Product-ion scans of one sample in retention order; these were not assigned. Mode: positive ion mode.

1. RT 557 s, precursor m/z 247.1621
80.9456 : 16; 109.0735 : 7; 124.0849 : 100; 148.0782 : 6; 148.1002 : 10; 149.0975 : 6; 166.0874 : 5; 230.0867 : 7

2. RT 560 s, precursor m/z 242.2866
85.1002 : 100; 99.1145 : 18; 106.9523 : 19; 142.9690 : 29; 185.0987 : 14; 201.1171 : 22; 215.1074 : 16; 224.1193 : 13

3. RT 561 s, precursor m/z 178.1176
111.0907 : 19; 119.0474 : 100; 122.0920 : 33; 137.0724 : 21; 138.1047 : 18; 148.0979 : 37; 150.1039 : 22; 159.0960 : 23; 161.0542 : 18; 162.0984 : 22

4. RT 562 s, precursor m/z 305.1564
80.9508 : 5; 91.0513 : 5; 180.0975 : 7; 188.0721 : 5; 191.0285 : 6; 212.2317 : 8; 303.1186 : 6; 303.1643 : 5; 303.2406 : 5; 305.1550 : 100

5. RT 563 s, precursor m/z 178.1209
91.0521 : 13; 95.0575 : 8; 119.0471 : 40; 120.0000 : 7; 122.0556 : 7; 124.0737 : 11; 134.0674 : 7; 136.0865 : 8; 138.0535 : 6; 178.1218 : 100

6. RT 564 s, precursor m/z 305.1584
91.0541 : 56; 101.0714 : 72; 121.0129 : 52; 138.9006 : 44; 140.0659 : 33; 190.9027 : 41; 212.2453 : 31; 243.1626 : 46; 247.0974 : 61; 303.1417 : 100

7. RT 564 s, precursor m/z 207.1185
83.0583 : 15; 84.0415 : 10; 124.0848 : 10; 148.0805 : 30; 149.0911 : 11; 150.0663 : 50; 158.0777 : 10; 160.0779 : 10; 165.1107 : 100; 166.1195 : 11

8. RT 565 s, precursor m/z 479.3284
98.9830 : 52; 124.8959 : 7; 124.9357 : 14; 169.0294 : 11; 268.1819 : 7; 298.0267 : 7; 311.1264 : 9; 439.8422 : 10; 477.2756 : 10; 479.3221 : 100

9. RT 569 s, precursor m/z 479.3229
98.9835 : 99; 124.9372 : 12; 159.0534 : 9; 196.0180 : 14; 254.0491 : 8; 311.1287 : 13; 314.0659 : 10; 419.2571 : 10; 435.3678 : 10; 479.3195 : 100

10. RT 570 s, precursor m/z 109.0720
82.0654 : 8; 109.0755 : 100

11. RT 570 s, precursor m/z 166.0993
83.0580 : 4; 84.0414 : 7; 108.0398 : 1; 120.0793 : 3; 124.0857 : 69; 125.0813 : 8; 131.0861 : 1; 148.0851 : 2; 151.0068 : 1; 166.0968 : 100

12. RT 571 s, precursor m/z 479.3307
80.9467 : 14; 87.0405 : 12; 98.9831 : 100; 143.0871 : 14; 195.1005 : 13; 264.8590 : 16; 267.1598 : 15; 310.9966 : 13; 381.2940 : 13; 435.3746 : 19

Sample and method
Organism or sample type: Homo sapiens
Mass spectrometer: maXis
Study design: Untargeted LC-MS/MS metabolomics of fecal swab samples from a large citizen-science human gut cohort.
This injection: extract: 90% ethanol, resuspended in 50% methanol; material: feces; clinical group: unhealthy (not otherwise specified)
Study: AmericanGut3K dataset
Keywords: Fecal
